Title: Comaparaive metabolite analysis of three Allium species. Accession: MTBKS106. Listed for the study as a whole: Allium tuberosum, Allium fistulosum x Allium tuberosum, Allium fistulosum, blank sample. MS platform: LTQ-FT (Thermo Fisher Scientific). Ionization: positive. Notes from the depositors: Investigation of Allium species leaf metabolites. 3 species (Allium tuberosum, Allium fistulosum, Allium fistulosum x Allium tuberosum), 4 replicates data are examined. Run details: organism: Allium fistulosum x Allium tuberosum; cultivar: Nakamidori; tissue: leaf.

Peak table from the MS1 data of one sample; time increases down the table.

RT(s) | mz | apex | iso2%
2079 | 1026.575 | 2.4e4 | -
2079 | 1012.594 | 1.8e4 | -
2081 | 223.064 | 6.5e4 | -
2081 | 464.130 | 2.5e4 | -
2081 | 382.029 | 2.2e4 | -
2081 | 633.977 | 1.7e4 | -
2082 | 376.031 | 3.2e4 | -
2084 | 332.266 | 5.1e4 | -
2084 | 656.315 | 4.5e4 | -
2084 | 810.381 | 4.3e4 | -
2085 | 297.082 | 2.2e4 | -
2087 | 810.903 | 8.5e4 | -
2087 | 469.354 | 5.3e4 | -
2087 | 333.275 | 3.9e4 | -
2088 | 242.074 | 5.9e4 | -
2088 | 333.277 | 4.7e4 | -
2090 | 243.071 | 5.9e4 | -
2090 | 811.381 | 2.0e4 | -
2091 | 223.064 | 6.2e4 | -
2091 | 540.947 | 5.3e4 | -
2091 | 223.506 | 2.6e4 | -
2093 | 962.797 | 2.5e4 | -
2095 | 228.196 | 7.5e4 | -
2096 | 810.399 | 9.0e4 | -
2096 | 346.295 | 2.2e4 | -
2099 | 506.098 | 2.0e4 | -
2099 | 1027.546 | 1.5e4 | -
2102 | 332.274 | 1.1e5 | -
2102 | 658.330 | 3.9e4 | -
2102 | 810.935 | 3.9e4 | -
2102 | 1028.343 | 2.4e4 | -
2102 | 332.262 | 1.5e4 | -
2104 | 316.093 | 9.5e4 | -
2104 | 334.286 | 7.7e4 | -
2104 | 810.375 | 4.9e4 | -
2104 | 656.314 | 4.0e4 | -
2104 | 580.479 | 2.7e4 | -
2104 | 382.029 | 2.3e4 | -
2105 | 333.287 | 6.1e4 | -
2105 | 578.311 | 2.3e4 | -
2105 | 1495.706 | 2.3e4 | -
2107 | 390.112 | 4.2e4 | -
2107 | 362.290 | 3.0e4 | -
2107 | 1123.679 | 2.9e4 | -
2107 | 812.419 | 2.4e4 | -
2107 | 818.914 | 1.9e4 | -
2107 | 1101.663 | 1.8e4 | -
2109 | 283.100 | 2.6e4 | -
2110 | 609.311 | 1.9e4 | -
2112 | 608.072 | 5.4e4 | -
2112 | 505.099 | 4.0e4 | -
2112 | 284.098 | 2.2e4 | -
2112 | 379.044 | 1.6e4 | -
2114 | 558.586 | 4.0e4 | -
2114 | 309.047 | 2.1e4 | -
2115 | 241.077 | 3.7e4 | -
2115 | 963.046 | 2.2e4 | -
2115 | 378.029 | 1.9e4 | -
2115 | 1027.339 | 1.7e4 | -
2121 | 223.064 | 6.5e4 | -
2121 | 609.070 | 3.2e4 | -
2121 | 142.097 | 3.0e4 | -
2121 | 962.796 | 2.6e4 | -
2121 | 554.176 | 1.7e4 | -
2123 | 810.903 | 6.4e4 | -
2123 | 264.090 | 5.9e4 | -
2123 | 308.000 | 2.3e4 | -
2123 | 282.103 | 2.1e4 | -
2123 | 611.169 | 2.0e4 | -
2123 | 810.843 | 1.8e4 | -
2125 | 534.053 | 8.1e4 | -
2125 | 972.481 | 3.5e4 | -
2125 | 972.532 | 1.6e4 | -
2127 | 559.215 | 5.8e4 | -
2127 | 1203.154 | 3.0e4 | -
2129 | 1214.878 | 7.9e4 | -
2129 | 972.104 | 7.8e4 | -
2129 | 1201.862 | 5.8e4 | -
2129 | 1215.837 | 2.7e4 | -
2129 | 266.233 | 2.6e4 | -
2129 | 1201.942 | 2.4e4 | -
2129 | 269.808 | 2.3e4 | -
2129 | 1215.085 | 2.1e4 | -
2129 | 382.029 | 1.9e4 | -
2129 | 653.137 | 1.6e4 | -
2129 | 378.028 | 1.6e4 | -
2131 | 973.107 | 1.0e5 | -
2131 | 1201.400 | 8.1e4 | -
2131 | 377.041 | 6.9e4 | -
2131 | 242.077 | 5.2e4 | -
2131 | 1215.337 | 4.2e4 | -
2131 | 961.921 | 3.6e4 | -
2131 | 983.088 | 3.1e4 | -
2131 | 376.032 | 2.8e4 | -
2131 | 269.811 | 2.3e4 | -
2131 | 628.195 | 1.9e4 | -
2133 | 223.064 | 6.8e4 | -
2133 | 983.691 | 3.6e4 | -
2133 | 1201.610 | 3.4e4 | -
2133 | 415.018 | 2.5e4 | -
2133 | 539.622 | 2.2e4 | -
2133 | 609.311 | 2.1e4 | -
2135 | 242.074 | 5.4e4 | -
2137 | 379.038 | 8.9e4 | -
2137 | 983.490 | 3.6e4 | -
2139 | 682.090 | 3.1e4 | -
2139 | 961.720 | 3.0e4 | -
2139 | 315.089 | 2.9e4 | -
2139 | 535.052 | 2.4e4 | -
2139 | 489.037 | 2.4e4 | -
2140 | 243.071 | 4.8e4 | -
2140 | 610.305 | 1.7e4 | -
2142 | 962.295 | 6.4e4 | -
2142 | 142.098 | 3.5e4 | -
2142 | 1103.703 | 2.5e4 | -
2144 | 327.057 | 2.2e4 | -
2146 | 298.274 | 4.2e4 | -
2146 | 1124.681 | 1.6e4 | -
2147 | 811.378 | 1.7e4 | -
2149 | 303.123 | 1.1e5 | -
2149 | 911.397 | 5.4e4 | -
2151 | 269.811 | 2.0e4 | -
2153 | 359.742 | 1.9e4 | -
2155 | 962.546 | 4.9e4 | -
2155 | 1056.591 | 3.2e4 | -
2155 | 309.047 | 2.8e4 | -
2155 | 142.098 | 2.4e4 | -
2157 | 376.042 | 5.0e4 | -
2157 | 480.157 | 3.3e4 | -
2157 | 810.882 | 2.8e4 | -
2157 | 223.064 | 2.2e4 | -
2157 | 1147.085 | 2.0e4 | -
2159 | 540.613 | 8.6e4 | -
2159 | 378.024 | 1.5e4 | -
2162 | 609.240 | 1.7e4 | -
2162 | 304.633 | 1.5e4 | -
2164 | 224.012 | 7.8e4 | -
2164 | 330.264 | 1.7e4 | -
2166 | 599.420 | 1.6e4 | -
2168 | 599.400 | 2.7e4 | -
2168 | 378.029 | 2.2e4 | -
2170 | 1017.527 | 5.5e4 | -
2170 | 469.354 | 4.6e4 | -
2173 | 558.920 | 2.6e4 | -
2175 | 236.184 | 6.6e4 | -
2175 | 249.206 | 4.2e4 | -
2175 | 1056.341 | 4.0e4 | -
2175 | 142.098 | 2.8e4 | -
2177 | 659.364 | 1.1e5 | -
2177 | 694.401 | 1.0e5 | -
2177 | 386.664 | 6.5e4 | -
2177 | 366.151 | 6.0e4 | -
2177 | 266.233 | 4.3e4 | -
2177 | 777.300 | 4.1e4 | -
2177 | 515.321 | 4.1e4 | -
2177 | 541.282 | 3.2e4 | -
2177 | 1495.701 | 2.3e4 | -
2177 | 1120.731 | 1.6e4 | -
2177 | 227.983 | 1.6e4 | -
2179 | 563.748 | 8.8e4 | -
2179 | 1031.513 | 3.6e4 | -
2179 | 391.109 | 3.4e4 | -
2179 | 1048.569 | 3.2e4 | -
2179 | 315.089 | 3.2e4 | -
2179 | 480.157 | 2.8e4 | -
2179 | 376.032 | 2.3e4 | -
2179 | 198.185 | 1.9e4 | -
2179 | 552.428 | 1.9e4 | -
2179 | 540.938 | 1.6e4 | -
2181 | 962.044 | 6.1e4 | -
2181 | 241.075 | 4.0e4 | -
2181 | 1057.094 | 3.0e4 | -
2181 | 609.311 | 2.1e4 | -
2183 | 266.232 | 6.0e4 | -
2183 | 378.039 | 4.4e4 | -
2185 | 1119.727 | 3.6e4 | -
2185 | 810.883 | 3.2e4 | -
2185 | 465.127 | 2.1e4 | -
2185 | 818.412 | 2.1e4 | -
2185 | 578.311 | 2.0e4 | -
2187 | 389.116 | 2.2e4 | -
2189 | 224.012 | 5.4e4 | -
2189 | 1132.739 | 2.0e4 | -
2190 | 382.029 | 2.5e4 | -
2190 | 409.031 | 2.2e4 | -
2190 | 811.385 | 1.7e4 | -
2192 | 617.420 | 8.4e4 | -
2192 | 568.428 | 2.8e4 | -
2192 | 628.195 | 2.5e4 | -
2194 | 254.089 | 1.1e5 | -
2194 | 778.538 | 2.7e4 | -
2195 | 1057.339 | 1.9e4 | -
2197 | 297.082 | 2.6e4 | -
2198 | 316.284 | 5.5e4 | -
2200 | 532.123 | 3.7e4 | -
2200 | 315.089 | 3.5e4 | -
2200 | 382.029 | 2.2e4 | -
2201 | 995.453 | 6.6e4 | -
2201 | 810.874 | 3.5e4 | -
2203 | 387.180 | 5.4e4 | -
2203 | 764.207 | 5.1e4 | -
2203 | 762.211 | 5.1e4 | -
2203 | 1123.677 | 5.1e4 | -
2203 | 506.152 | 3.9e4 | -
2203 | 861.309 | 2.0e4 | -
2205 | 294.112 | 6.2e4 | -
2205 | 394.037 | 5.1e4 | -
2205 | 435.064 | 4.7e4 | -
2206 | 810.375 | 5.0e4 | -
2206 | 1139.649 | 3.1e4 | -
2206 | 378.028 | 1.8e4 | -
2208 | 600.413 | 6.2e4 | -
2210 | 249.201 | 1.6e4 | -
2211 | 280.248 | 8.1e4 | -
2211 | 349.130 | 3.5e4 | -
2211 | 315.089 | 2.9e4 | -
2213 | 476.277 | 5.7e4 | -
2213 | 537.149 | 4.7e4 | -
2213 | 249.208 | 3.0e4 | -
2213 | 552.428 | 2.6e4 | -
2213 | 357.014 | 2.0e4 | -
2214 | 316.093 | 1.1e5 | -
2214 | 469.354 | 5.8e4 | -
2214 | 591.187 | 3.6e4 | -
2214 | 811.386 | 1.6e4 | -
2216 | 224.012 | 6.4e4 | -
2216 | 1056.842 | 3.3e4 | -
2216 | 271.188 | 3.3e4 | -
2216 | 294.264 | 2.9e4 | -
2217 | 253.107 | 1.1e5 | -
2217 | 962.295 | 6.4e4 | -
2217 | 810.936 | 4.3e4 | -
2217 | 308.000 | 2.3e4 | -
2217 | 609.310 | 1.6e4 | -
2219 | 810.883 | 3.3e4 | -
2220 | 677.375 | 7.0e4 | -
2220 | 1105.546 | 5.7e4 | -
2220 | 1456.090 | 3.7e4 | -
2220 | 1092.319 | 3.4e4 | -
2220 | 694.402 | 1.9e4 | -
2220 | 1408.458 | 1.5e4 | -
2222 | 336.968 | 7.3e4 | -
2222 | 207.525 | 7.0e4 | -
2222 | 316.285 | 5.4e4 | -
2222 | 573.005 | 5.3e4 | -
2222 | 1455.755 | 4.0e4 | -
2222 | 1456.424 | 4.0e4 | -
2222 | 604.041 | 3.0e4 | -
2224 | 845.318 | 8.1e4 | -
2224 | 278.070 | 7.1e4 | -
2224 | 237.045 | 6.7e4 | -
2224 | 284.517 | 4.2e4 | -
2224 | 382.022 | 3.7e4 | -
2224 | 237.039 | 2.7e4 | -
2224 | 1092.569 | 2.7e4 | -
2224 | 377.995 | 2.2e4 | -
2224 | 238.043 | 1.5e4 | -
2225 | 207.525 | 7.1e4 | -
2227 | 1105.296 | 3.4e4 | -
2228 | 653.256 | 9.0e4 | -
2228 | 315.089 | 3.0e4 | -
2230 | 1032.575 | 7.1e4 | -
2230 | 1115.472 | 6.7e4 | -
2230 | 601.234 | 3.5e4 | -
2230 | 397.310 | 3.1e4 | -
2232 | 869.490 | 8.9e4 | -
2232 | 469.354 | 3.1e4 | -
2232 | 1120.731 | 1.9e4 | -
2237 | 962.045 | 4.9e4 | -
2237 | 554.176 | 2.8e4 | -
2237 | 269.811 | 1.7e4 | -
2239 | 309.998 | 3.0e4 | -
2240 | 617.420 | 8.7e4 | -
2240 | 810.377 | 4.0e4 | -
2240 | 610.294 | 3.9e4 | -
2240 | 142.097 | 2.5e4 | -
2240 | 558.920 | 2.4e4 | -
2242 | 811.920 | 7.4e4 | -
2242 | 227.983 | 1.8e4 | -
2244 | 235.178 | 2.8e4 | -
2244 | 539.622 | 2.1e4 | -
2246 | 810.935 | 4.2e4 | -
2246 | 376.032 | 2.7e4 | -
2246 | 540.939 | 2.0e4 | -
2246 | 464.135 | 2.0e4 | -
2246 | 539.631 | 1.6e4 | -
2246 | 1408.455 | 1.6e4 | -
2248 | 476.278 | 2.6e4 | -
2248 | 338.109 | 2.0e4 | -
2248 | 264.090 | 1.9e4 | -
2250 | 818.413 | 2.5e4 | -
2252 | 224.012 | 6.9e4 | -
2252 | 382.029 | 2.0e4 | -
2252 | 391.284 | 1.6e4 | -
2254 | 237.044 | 4.4e4 | -
2256 | 315.089 | 3.4e4 | -
2258 | 470.357 | 1.7e4 | -
2259 | 237.044 | 4.4e4 | -
2259 | 539.617 | 2.3e4 | -
2261 | 518.324 | 1.0e5 | -
2263 | 253.086 | 3.6e4 | -
2263 | 359.743 | 1.9e4 | -
2263 | 845.319 | 1.8e4 | -
2264 | 382.029 | 2.3e4 | -
2264 | 378.028 | 1.9e4 | -
2266 | 1056.090 | 1.9e4 | -
2266 | 540.603 | 1.7e4 | -
2268 | 224.012 | 6.9e4 | -
2268 | 541.281 | 3.9e4 | -
2268 | 318.090 | 1.6e4 | -
2270 | 962.547 | 5.7e4 | -
2272 | 376.032 | 2.8e4 | -
2272 | 1101.667 | 1.8e4 | -
2272 | 359.748 | 1.6e4 | -
2274 | 810.936 | 4.2e4 | -
2274 | 1056.592 | 3.8e4 | -
2274 | 1056.341 | 3.1e4 | -
2274 | 1133.742 | 1.7e4 | -
2276 | 302.305 | 6.9e4 | -
2276 | 315.089 | 3.2e4 | -
2276 | 556.173 | 1.8e4 | -
2278 | 568.428 | 4.0e4 | -
2278 | 558.920 | 2.3e4 | -
2278 | 1408.454 | 1.7e4 | -
2279 | 235.183 | 4.6e4 | -
2279 | 1056.843 | 3.5e4 | -
2279 | 269.810 | 1.8e4 | -
2282 | 810.876 | 3.3e4 | -
2282 | 1057.093 | 2.9e4 | -
2282 | 810.952 | 1.9e4 | -
2285 | 608.351 | 2.5e4 | -
2285 | 264.090 | 1.5e4 | -
2287 | 539.621 | 2.4e4 | -
2289 | 330.300 | 5.1e4 | -
2289 | 660.395 | 2.2e4 | -
2289 | 612.290 | 1.6e4 | -
2291 | 359.149 | 8.2e4 | -
2291 | 224.012 | 6.4e4 | -
2291 | 625.358 | 6.2e4 | -
2291 | 962.796 | 3.8e4 | -
2293 | 236.184 | 5.7e4 | -
2293 | 266.232 | 3.9e4 | -
2293 | 349.148 | 2.3e4 | -
2293 | 142.097 | 2.2e4 | -
2293 | 359.750 | 1.7e4 | -
2295 | 269.813 | 2.1e4 | -
2295 | 415.018 | 2.0e4 | -
2299 | 390.112 | 8.1e4 | -
2299 | 607.348 | 4.8e4 | -
2299 | 756.109 | 1.9e4 | -
2299 | 613.482 | 1.7e4 | -
2301 | 249.206 | 3.7e4 | -
2301 | 378.029 | 2.1e4 | -
2301 | 359.744 | 1.5e4 | -
2303 | 376.042 | 5.0e4 | -
2303 | 961.794 | 3.2e4 | -
2303 | 382.029 | 2.5e4 | -
2303 | 885.485 | 2.5e4 | -
2308 | 845.317 | 2.4e4 | -
2308 | 811.387 | 2.4e4 | -
2308 | 559.255 | 1.8e4 | -
2310 | 236.184 | 6.8e4 | -
2310 | 679.390 | 6.6e4 | -
2310 | 224.012 | 6.3e4 | -
2310 | 377.995 | 2.2e4 | -
2310 | 207.525 | 1.8e4 | -
2312 | 237.044 | 1.0e5 | -
2312 | 315.096 | 5.7e4 | -
2312 | 378.039 | 4.2e4 | -
2314 | 235.183 | 5.0e4 | -
2314 | 578.311 | 2.2e4 | -
2314 | 357.014 | 1.8e4 | -
2317 | 465.127 | 3.3e4 | -
2317 | 315.088 | 3.1e4 | -
2317 | 607.349 | 1.7e4 | -
2318 | 376.027 | 2.5e4 | -
2320 | 551.425 | 5.8e4 | -
2322 | 1408.789 | 2.1e4 | -
2322 | 538.149 | 1.9e4 | -
2327 | 756.109 | 2.6e4 | -
2327 | 391.284 | 1.7e4 | -
2329 | 1057.093 | 1.5e4 | -
2330 | 344.316 | 4.2e4 | -
2330 | 378.029 | 1.8e4 | -
2332 | 224.012 | 6.4e4 | -
2332 | 568.428 | 3.8e4 | -
2332 | 376.032 | 2.5e4 | -
2332 | 380.077 | 1.6e4 | -
2334 | 810.936 | 4.3e4 | -
2334 | 1495.689 | 2.4e4 | -
2334 | 519.139 | 2.3e4 | -
2336 | 610.294 | 3.6e4 | -
2336 | 541.282 | 3.5e4 | -
2338 | 317.090 | 8.0e4 | -
2338 | 775.537 | 2.3e4 | -
2338 | 539.615 | 1.7e4 | -
2341 | 810.434 | 5.8e4 | -
2341 | 762.492 | 2.9e4 | -
2341 | 359.743 | 1.6e4 | -
2343 | 269.813 | 2.0e4 | -
